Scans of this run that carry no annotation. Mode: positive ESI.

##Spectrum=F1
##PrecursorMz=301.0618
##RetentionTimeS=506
    286.050 999
    157.088 212
END

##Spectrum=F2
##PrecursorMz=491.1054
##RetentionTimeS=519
    315.089 999
    316.090 265
    329.151 73
    315.223 53
END

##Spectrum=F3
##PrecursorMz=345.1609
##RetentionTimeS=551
    327.157 999
    227.109 363
    259.136 330
    328.163 316
    247.098 263
    283.169 240
    201.060 205
    271.099 182
    79.053 152
    205.087 142
    267.100 139
    159.076 138
    175.075 135
    239.113 131
    215.102 125
    127.113 124
    217.086 121
    225.089 119
    241.158 107
    229.125 101
    241.118 97
    230.091 95
END

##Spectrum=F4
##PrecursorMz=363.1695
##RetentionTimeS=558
    247.095 999
    191.071 307
    230.091 256
    205.083 225
    229.085 224
    255.111 191
    331.153 180
    248.104 179
    270.121 162
    201.097 147
    107.083 142
    227.102 139
    203.073 138
    81.070 135
    244.103 132
    285.114 124
    204.073 122
    171.084 120
    260.104 120
    245.113 119
    243.095 116
    271.128 112
END

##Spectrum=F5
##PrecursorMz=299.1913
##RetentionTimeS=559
    286.048 999
    281.189 106
    225.127 99
    171.079 98
    168.008 77
    145.072 64
    287.051 64
    271.203 53
    173.099 49
    121.053 45
    85.092 39
    174.109 38
    212.107 38
    238.138 38
    196.098 37
END

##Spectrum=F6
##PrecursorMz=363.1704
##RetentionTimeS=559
    247.098 999
    331.156 475
    229.089 473
    191.071 381
    255.102 354
    248.103 280
    81.069 253
    107.087 231
    270.125 205
    205.085 192
    287.126 178
    203.071 172
    242.097 172
    243.101 155
    271.128 154
    230.092 147
    260.101 146
    187.075 144
    201.089 139
    192.078 134
    171.080 125
    231.098 120
END

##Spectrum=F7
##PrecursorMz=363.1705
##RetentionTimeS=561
    247.099 999
    331.155 525
    205.088 407
    248.102 305
    229.088 297
    260.106 226
    255.103 223
    191.070 218
    271.135 215
    227.066 182
    201.094 176
    107.084 165
    243.098 156
    159.080 147
    175.072 146
    231.110 139
    242.095 138
    245.074 133
    81.068 131
    332.156 129
    203.070 120
    270.144 117
END

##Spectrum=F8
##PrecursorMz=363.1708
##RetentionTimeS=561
    247.098 999
    331.156 326
    255.106 315
    229.083 304
    270.128 290
    248.109 235
    260.103 187
    109.102 181
    203.071 175
    147.087 157
    242.088 155
    191.068 152
    261.115 151
    313.144 146
    243.099 144
    241.108 136
    271.131 131
    205.094 130
    230.097 130
    287.118 126
    201.093 125
    273.110 120
END

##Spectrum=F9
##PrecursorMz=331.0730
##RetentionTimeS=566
    315.051 999
    316.060 642
    315.163 617
    270.054 556
    243.131 263
    287.042 252
    301.067 249
    123.121 224
    203.078 224
    201.057 220
    271.055 209
    245.116 191
    273.072 191
    302.049 191
    303.194 180
END

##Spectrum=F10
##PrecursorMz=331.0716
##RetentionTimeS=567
    315.054 999
    315.158 747
    316.057 636
    270.055 421
    217.091 341
    189.054 221
    301.031 210
    173.094 207
    317.059 196
    286.049 177
    191.085 148
    203.102 148
    287.079 146
    245.115 139
    69.070 130
    107.084 125
    190.083 123
    316.159 122
    211.110 118
    175.079 116
    231.067 116
    311.158 115
END

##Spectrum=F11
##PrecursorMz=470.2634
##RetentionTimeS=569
    127.113 999
    173.098 305
    175.112 290
    317.212 245
    71.050 192
    299.206 144
    161.097 106
    128.115 97
    201.187 86
    271.209 78
    187.109 74
    163.039 62
    176.113 62
    215.150 59
    191.113 56
    318.207 56
    174.097 54
    213.130 51
    225.141 50
    159.099 47
    135.084 45
    229.161 43
END

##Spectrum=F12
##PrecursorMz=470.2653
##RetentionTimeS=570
    127.113 999
    175.111 297
    71.049 193
    299.204 179
    173.097 160
    317.215 143
    128.117 115
    161.100 69
    300.205 68
    201.133 64
    318.220 61
    191.104 51
    97.099 47
    418.107 46
    225.128 44
    226.139 42
    162.100 41
    175.174 38
    214.121 38
    271.208 38
    143.109 36
    145.096 36
END

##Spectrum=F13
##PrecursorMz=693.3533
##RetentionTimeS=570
    329.174 999
    330.180 180
    311.166 141
    312.169 51
    219.068 38
    287.167 37
    255.100 32
    273.115 32
    301.186 28
    189.055 27
    271.129 24
    203.068 23
    231.100 23
END

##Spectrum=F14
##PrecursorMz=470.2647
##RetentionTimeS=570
    127.111 999
    175.112 379
    299.203 251
    173.099 243
    71.048 228
    317.212 155
    271.202 152
    128.111 118
    161.099 114
    215.149 114
    191.106 79
    300.214 76
    315.199 74
    201.130 66
    187.119 65
    145.125 55
    281.189 54
    222.130 53
    243.145 50
    189.131 49
    213.136 48
    447.997 41
END

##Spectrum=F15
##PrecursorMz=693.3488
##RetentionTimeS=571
    329.175 999
    330.179 217
    311.164 102
    255.102 33
    219.067 31
    301.179 26
    312.168 26
    203.069 26
    273.107 26
END

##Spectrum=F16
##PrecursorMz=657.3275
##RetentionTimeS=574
    329.175 999
    273.112 663
    639.340 234
    245.077 215
    330.178 215
    311.164 200
    640.370 154
    219.063 142
    229.087 133
    640.315 103
    621.333 102
    639.426 83
    603.323 82
    301.139 81
    622.323 80
    312.167 76
    203.075 73
    255.097 70
    281.121 68
    274.121 67
    191.067 66
    137.133 64
END

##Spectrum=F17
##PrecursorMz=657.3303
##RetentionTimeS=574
    329.176 999
    273.113 778
    330.177 238
    639.342 232
    311.167 176
    274.115 173
    229.088 153
    245.082 148
    640.320 139
    621.327 114
    191.073 105
    219.084 89
    203.073 87
    205.090 82
    583.295 80
    622.379 78
    217.083 66
    315.156 62
    189.052 59
    657.338 59
    255.101 54
    246.097 53
END

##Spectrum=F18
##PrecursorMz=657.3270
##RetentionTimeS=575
    329.175 999
    273.115 682
    639.333 346
    330.181 245
    311.162 148
    245.081 146
    219.067 124
    640.337 113
    274.115 110
    191.072 100
    621.346 100
    229.087 99
    203.071 72
    397.242 63
    217.084 53
    255.097 52
    95.085 51
    622.323 49
    221.078 48
    579.273 48
    381.241 47
    147.125 45
END

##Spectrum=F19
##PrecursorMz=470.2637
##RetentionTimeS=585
    127.113 999
    175.111 370
    299.200 285
    317.209 272
    173.094 222
    161.096 160
    271.205 119
    71.047 107
    318.217 82
    128.114 76
    300.202 60
    201.125 48
    215.142 48
    149.095 47
    72.047 46
    162.092 44
    344.137 44
END

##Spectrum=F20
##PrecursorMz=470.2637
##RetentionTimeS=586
    127.113 999
    175.115 519
    173.095 331
    317.212 284
    299.202 264
    161.098 209
    271.203 181
    128.115 142
    201.129 112
    176.119 91
    71.053 82
    318.208 80
    215.142 77
    300.201 65
    159.083 58
    189.124 53
    229.150 51
    315.195 49
    203.152 49
    174.110 46
    175.066 46
END

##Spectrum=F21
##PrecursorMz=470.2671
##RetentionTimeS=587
    127.112 999
    175.111 342
    173.099 201
    299.205 199
    317.210 136
    71.049 134
    271.206 97
    128.114 73
    163.044 68
    315.204 66
    161.100 65
    318.218 64
    215.148 60
    191.108 47
    201.116 47
    300.211 47
    158.069 40
    159.077 40
    174.095 40
    189.129 40
    272.207 39
    325.125 39
END

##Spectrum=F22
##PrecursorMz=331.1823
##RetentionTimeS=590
    316.058 999
    317.061 136
    173.096 44
    219.064 42
    191.069 42
    159.079 39
    203.067 38
    301.042 30
    159.044 27
    201.052 27
    217.086 24
    316.219 23
    189.055 21
END

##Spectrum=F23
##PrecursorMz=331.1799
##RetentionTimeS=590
    316.057 999
    317.064 142
    219.064 92
    159.079 61
    191.074 61
    217.088 40
    175.074 37
    301.033 33
    203.068 31
    69.069 30
    168.008 28
    271.163 27
    318.062 26
    318.098 26
    173.063 24
    189.053 24
    215.078 23
    257.119 22
    205.085 20
END

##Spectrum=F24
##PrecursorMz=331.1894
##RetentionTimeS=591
    316.058 999
    317.061 198
    168.009 70
    219.064 60
    203.073 53
    191.073 51
    175.075 50
    301.036 48
    159.046 39
    69.069 36
    189.058 34
    318.055 33
    159.082 32
    173.094 26
    201.053 26
    311.154 25
    95.085 25
    217.086 25
    269.153 22
    199.113 22
    171.077 21
    147.084 21
END

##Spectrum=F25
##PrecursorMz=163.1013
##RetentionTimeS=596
    107.049 999
    89.038 199
    77.038 123
    103.052 73
    79.057 61
    108.050 48
    127.019 43
END

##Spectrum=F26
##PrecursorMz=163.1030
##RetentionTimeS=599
    107.050 999
    79.053 123
    108.053 114
    91.055 66
    95.051 60
    77.039 58
    89.038 57
    117.077 45
    135.043 41
END

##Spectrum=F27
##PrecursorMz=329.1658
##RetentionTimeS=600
    316.058 999
    315.049 550
    217.085 295
    191.071 225
    270.051 184
    69.071 154
    189.054 151
    173.094 130
    203.071 101
    231.104 92
    221.081 85
    159.081 83
    311.159 81
    211.118 75
    287.053 73
    139.110 73
    219.065 70
    255.098 66
    147.082 58
    241.086 58
    213.099 55
    317.061 55
END

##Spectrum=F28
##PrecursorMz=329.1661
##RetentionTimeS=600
    316.060 999
    315.050 466
    191.072 175
    270.054 169
    217.087 153
    203.072 136
    147.082 119
    329.171 112
    173.097 106
    311.163 105
    255.102 103
    219.061 94
    317.063 84
    121.100 78
    189.056 78
    69.072 67
    287.055 63
    270.126 63
    286.054 61
    199.077 59
    159.083 58
    218.100 54
END

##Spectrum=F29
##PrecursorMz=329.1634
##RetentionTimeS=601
    316.060 999
    315.051 438
    189.056 268
    191.070 259
    217.087 212
    317.055 178
    173.093 141
    255.099 135
    175.072 127
    311.164 125
    203.072 123
    270.052 120
    159.080 101
    69.070 90
    219.064 90
    147.080 83
    121.104 73
    199.072 69
    298.049 67
    218.090 65
    213.119 64
    241.087 60
END

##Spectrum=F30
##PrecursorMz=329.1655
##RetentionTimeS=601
    316.060 999
    315.051 360
    191.069 249
    217.091 227
    189.059 216
    173.096 210
    311.165 158
    69.068 145
    270.051 138
    245.082 133
    175.077 131
    231.100 128
    219.062 100
    203.079 77
    298.043 74
    269.114 71
    245.122 67
    205.081 66
    109.100 62
    255.102 62
    159.084 62
    211.111 58
END

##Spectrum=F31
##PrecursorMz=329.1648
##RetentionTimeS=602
    316.060 999
    315.049 431
    173.095 293
    217.084 272
    191.069 234
    189.058 202
    203.071 165
    231.101 145
    255.093 119
    221.077 113
    121.099 104
    311.168 103
    175.075 99
    69.070 96
    95.084 95
    159.079 94
    211.114 94
    317.069 91
    187.109 83
    219.064 81
    219.100 80
    270.053 76
END

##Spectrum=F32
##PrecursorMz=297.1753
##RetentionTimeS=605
    269.188 999
    255.139 781
    281.190 522
    227.145 442
    213.127 423
    239.139 299
    254.131 296
    270.186 250
    225.128 229
    159.081 205
    241.121 203
    199.112 186
    171.079 179
    238.139 167
    187.113 144
    237.137 136
    185.100 134
    256.154 131
    211.121 130
    228.147 130
    183.079 123
    157.107 118
END

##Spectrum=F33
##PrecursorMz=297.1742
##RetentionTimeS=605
    269.189 999
    255.139 885
    227.143 356
    270.194 300
    213.132 255
    185.097 238
    199.113 222
    237.127 207
    281.187 203
    254.136 192
    228.153 164
    171.075 160
    279.171 159
    198.101 157
    238.132 131
    211.112 127
    256.141 126
    159.082 114
    69.069 110
    209.098 108
    197.096 106
    241.130 91
END

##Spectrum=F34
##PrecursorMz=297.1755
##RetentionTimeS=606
    269.191 999
    255.137 934
    213.130 481
    227.146 455
    237.127 348
    270.189 285
    254.129 267
    199.111 259
    241.118 143
    185.097 138
    279.176 138
    171.082 137
    256.156 132
    239.142 101
    226.121 94
    281.209 92
    69.067 79
    225.131 79
    268.137 76
    195.118 71
    228.143 67
    183.077 66
END

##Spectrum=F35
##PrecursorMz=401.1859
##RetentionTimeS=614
    127.113 999
    297.184 428
    315.193 358
    71.048 249
    189.095 198
    173.099 168
    269.187 163
    187.084 151
    161.096 130
    227.146 130
    241.133 92
    213.151 88
    225.126 85
    316.190 84
    199.108 71
    188.084 69
    229.114 67
    185.094 65
    128.119 59
    243.114 59
    251.181 58
    162.098 57
END

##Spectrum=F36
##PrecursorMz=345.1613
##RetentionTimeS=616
    203.070 999
    159.082 997
    191.069 674
    329.179 614
    227.106 371
    199.114 346
    201.125 332
    229.113 322
    269.117 302
    241.119 293
    225.126 288
    175.077 282
    81.070 276
    243.106 260
    185.057 258
    327.157 258
    215.143 251
    151.039 250
    173.096 249
    145.063 248
    231.067 235
    173.063 234
END

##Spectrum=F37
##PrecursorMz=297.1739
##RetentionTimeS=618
    269.191 999
    255.138 468
    227.145 411
    213.128 338
    254.130 249
    279.172 193
    241.120 178
    185.099 135
    237.127 122
    214.134 120
    201.130 99
    228.144 93
    256.143 93
    270.194 91
    199.114 87
    197.096 73
    171.089 71
    223.112 65
    209.103 64
    211.110 64
    253.153 60
    159.081 50
END

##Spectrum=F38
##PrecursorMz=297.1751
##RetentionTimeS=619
    269.191 999
    255.139 524
    213.127 477
    227.143 385
    199.111 207
    241.123 204
    270.190 201
    254.135 144
    201.127 135
    237.132 122
    185.097 114
    171.080 112
    256.139 101
    214.132 97
    198.103 95
    279.174 89
    159.082 75
    253.158 74
    282.162 70
    270.233 69
    225.128 57
    212.117 54
END

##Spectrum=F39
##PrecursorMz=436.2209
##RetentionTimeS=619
    297.184 999
    298.190 180
    269.187 168
    279.172 168
    187.078 155
    237.119 81
    241.127 78
    229.125 68
    79.064 67
    280.177 67
    185.119 59
    213.135 56
    297.318 55
END

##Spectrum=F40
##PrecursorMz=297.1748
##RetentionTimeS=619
    269.191 999
    255.139 615
    213.128 481
    227.145 359
    270.196 294
    254.129 225
    185.096 176
    199.113 151
    256.147 151
    279.172 136
    237.125 122
    201.127 119
    241.124 107
    214.135 104
    211.110 103
    171.079 84
    228.147 83
    209.100 71
    226.135 70
    282.179 69
    200.126 68
    197.092 64
END

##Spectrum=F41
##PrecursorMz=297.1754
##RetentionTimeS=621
    269.190 999
    213.126 587
    255.139 574
    227.143 426
    270.191 254
    201.128 248
    185.094 226
    254.136 217
    237.126 171
    225.126 165
    171.080 165
    199.114 163
    226.137 147
    256.143 130
    228.151 119
    241.127 119
    214.132 109
    279.172 109
    109.102 91
    223.117 86
    253.160 76
    211.112 72
END

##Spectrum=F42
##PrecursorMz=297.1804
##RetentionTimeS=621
    297.184 999
    269.194 536
    255.139 258
    227.144 255
    213.129 249
    270.193 167
    199.111 146
    254.134 108
    241.120 83
    237.130 72
    279.174 69
    256.137 65
    171.081 60
    185.102 60
    238.127 59
    173.096 47
    211.115 46
    209.102 42
    228.159 42
    201.122 39
    214.135 38
    215.121 37
END

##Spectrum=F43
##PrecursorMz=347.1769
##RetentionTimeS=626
    329.176 999
    201.129 428
    285.183 327
    229.120 284
    257.188 273
    330.174 230
    159.082 172
    187.076 171
    187.114 161
    173.097 137
    201.092 136
    175.073 120
    215.112 114
    311.169 108
    202.129 95
    171.086 91
    191.071 84
    147.082 80
    331.186 79
    217.084 78
    258.197 78
    241.160 74
END

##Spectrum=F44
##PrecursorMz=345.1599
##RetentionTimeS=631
    327.158 999
    265.158 268
    225.091 265
    227.107 235
    239.104 234
    281.153 230
    328.163 214
    175.075 212
    255.179 201
    309.148 200
    187.072 192
    223.110 178
    285.108 162
    211.071 157
    283.167 141
    263.149 133
    267.140 131
    241.121 130
    253.158 127
    213.126 117
    209.097 117
    211.110 114
END

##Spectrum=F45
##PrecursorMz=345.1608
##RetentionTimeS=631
    327.162 999
    265.158 263
    283.169 241
    328.163 239
    309.145 236
    255.177 198
    239.110 163
    281.148 161
    225.093 150
    267.142 133
    175.076 126
    211.106 122
    253.159 112
    201.125 99
    223.109 99
    241.119 99
    263.143 99
    226.096 96
    285.113 89
    187.076 89
    227.109 87
    171.081 83
END

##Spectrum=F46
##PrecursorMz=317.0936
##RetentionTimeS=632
    197.045 999
    198.046 179
    182.021 151
    317.097 87
    147.047 69
    137.099 63
    164.022 62
    136.024 52
    143.055 48
END

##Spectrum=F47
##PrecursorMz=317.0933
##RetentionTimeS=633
    197.045 999
    182.022 152
    198.050 113
    147.041 110
    183.022 43
    136.015 31
    199.050 27
    119.090 25
    164.021 23
END

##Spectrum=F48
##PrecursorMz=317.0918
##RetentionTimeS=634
    197.045 999
    182.022 161
    198.051 102
    147.044 81
    183.026 28
END

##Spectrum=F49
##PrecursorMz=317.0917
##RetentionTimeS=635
    197.045 999
    182.023 120
    198.052 115
    147.047 100
    136.015 33
    164.019 25
END

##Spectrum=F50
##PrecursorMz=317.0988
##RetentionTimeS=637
    197.047 999
    198.048 141
    182.022 134
    147.046 108
    317.103 59
    161.126 28
    183.027 28
    303.107 24
    275.086 23
    164.017 22
    136.015 22
    121.064 21
END

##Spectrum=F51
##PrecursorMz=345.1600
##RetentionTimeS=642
    255.176 999
    283.170 836
    265.160 628
    327.163 569
    281.153 412
    239.141 397
    213.127 388
    267.138 340
    253.122 333
    199.111 328
    225.089 283
    284.170 263
    329.168 241
    211.112 237
    309.152 225
    241.118 196
    223.116 184
    185.097 180
    175.075 166
    187.079 165
    256.177 159
    227.104 156
END

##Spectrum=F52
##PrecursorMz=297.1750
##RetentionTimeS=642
    269.192 999
    255.137 687
    227.145 578
    213.126 366
    254.135 323
    256.139 234
    241.123 227
    201.127 226
    281.182 196
    270.198 179
    239.139 167
    212.119 166
    171.080 150
    228.145 138
    199.118 135
    237.132 135
    198.104 132
    269.264 124
    197.107 118
    185.104 111
    240.154 107
    69.069 103
END

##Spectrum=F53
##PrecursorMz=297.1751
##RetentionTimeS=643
    269.191 999
    255.137 788
    213.127 434
    227.142 413
    254.128 349
    270.196 194
    256.139 185
    199.113 181
    225.128 163
    279.170 153
    185.096 141
    237.128 128
    281.194 110
    214.133 109
    200.112 109
    171.082 105
    69.069 86
    239.141 85
    201.125 84
    211.115 72
    238.122 72
    229.123 71
END

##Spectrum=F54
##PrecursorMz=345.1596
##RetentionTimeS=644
    255.174 999
    283.171 892
    213.128 580
    329.174 559
    327.162 490
    241.120 482
    253.122 453
    239.145 450
    199.115 445
    265.160 436
    309.153 414
    239.104 361
    211.109 342
    227.107 336
    267.137 330
    284.173 318
    281.155 311
    223.114 197
    209.093 190
    185.095 188
    256.178 182
    197.096 175
END

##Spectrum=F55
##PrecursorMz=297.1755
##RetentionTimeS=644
    269.189 999
    255.139 932
    227.145 697
    213.127 526
    270.194 359
    185.094 319
    254.131 285
    237.123 253
    212.121 210
    256.139 201
    199.116 188
    211.112 151
    238.132 150
    279.167 146
    171.080 139
    228.146 121
    197.088 117
    223.114 110
    214.134 108
    201.125 105
    241.124 96
    226.131 94
END

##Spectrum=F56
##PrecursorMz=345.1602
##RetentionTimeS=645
    255.177 999
    329.175 934
    283.172 849
    327.159 662
    265.160 647
    213.128 599
    199.113 532
    241.122 483
    239.145 407
    281.156 324
    267.135 298
    225.091 283
    256.176 277
    309.147 268
    211.108 264
    253.124 248
    187.075 245
    227.103 212
    225.126 201
    284.182 186
    187.121 185
    185.100 183
END

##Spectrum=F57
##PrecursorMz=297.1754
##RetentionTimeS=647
    269.190 999
    255.139 883
    227.143 504
    213.126 315
    225.124 223
    211.111 191
    237.127 175
    254.137 175
    237.161 154
    270.199 152
    256.139 145
    214.133 135
    241.121 130
    198.107 126
    279.175 115
    226.131 113
    181.091 112
    185.092 109
    199.110 109
    256.210 104
    228.145 97
    209.137 93
END

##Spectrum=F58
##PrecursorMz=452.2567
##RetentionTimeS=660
    299.201 999
    281.189 745
    127.113 338
    225.130 289
    173.096 240
    243.137 170
    239.145 168
    300.203 146
    171.084 139
    282.192 137
    199.114 101
    213.130 86
    175.117 82
    159.087 72
    71.056 64
    240.144 64
    211.118 60
    301.211 60
    161.090 57
    226.131 56
    244.150 56
    245.255 53
END

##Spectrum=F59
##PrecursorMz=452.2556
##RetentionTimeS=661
    299.201 999
    281.190 682
    225.127 475
    127.112 350
    282.193 265
    300.209 173
    211.111 156
    173.095 155
    175.112 150
    243.139 115
    171.084 114
    226.132 100
    300.286 100
    213.128 96
    239.150 89
    225.229 70
    191.107 69
    199.114 69
    227.138 68
    197.088 60
    257.159 55
    291.135 54
END

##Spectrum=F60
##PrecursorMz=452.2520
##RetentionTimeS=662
    299.200 999
    281.189 891
    127.114 350
    225.134 257
    282.193 190
    173.100 185
    300.202 165
    239.142 140
    243.141 137
    171.085 122
    175.113 106
    226.132 104
    109.101 76
    189.094 76
    263.175 76
    211.114 72
    174.098 70
    271.203 66
    291.114 61
    71.057 60
    212.115 57
    213.124 57
END

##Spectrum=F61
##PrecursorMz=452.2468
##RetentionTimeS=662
    299.201 999
    281.188 873
    225.129 492
    127.112 251
    300.206 229
    173.098 222
    282.198 205
    243.144 168
    239.140 144
    71.049 137
    191.100 136
    211.116 117
    171.080 96
    226.131 77
    197.116 65
    253.161 60
    297.191 59
    263.194 58
    159.085 53
    159.110 53
    192.779 51
END

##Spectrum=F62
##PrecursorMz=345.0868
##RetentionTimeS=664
    330.074 999
    331.076 197
    329.068 102
    168.004 100
    331.133 93
    332.082 82
    145.130 53
END

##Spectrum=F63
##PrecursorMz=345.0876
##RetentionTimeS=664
    330.077 999
    331.078 209
    329.070 64
    329.171 39
    332.075 34
    315.055 32
    85.069 28
    332.120 27
    316.060 25
    175.080 24
    147.040 24
    312.059 23
    169.026 22
    163.121 22
END

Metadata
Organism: Eremophila glabra
Acquired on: micrOTOF-Q II
Preparation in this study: Leaf material extracted (weight normalised), 50% acetonitrile extract, LC-MS/MS on micrOTOF-Q II, used for feature-based molecular networking.
Run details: phylogenetic clade: h14; material: leaf extract; setting: eremean
Title: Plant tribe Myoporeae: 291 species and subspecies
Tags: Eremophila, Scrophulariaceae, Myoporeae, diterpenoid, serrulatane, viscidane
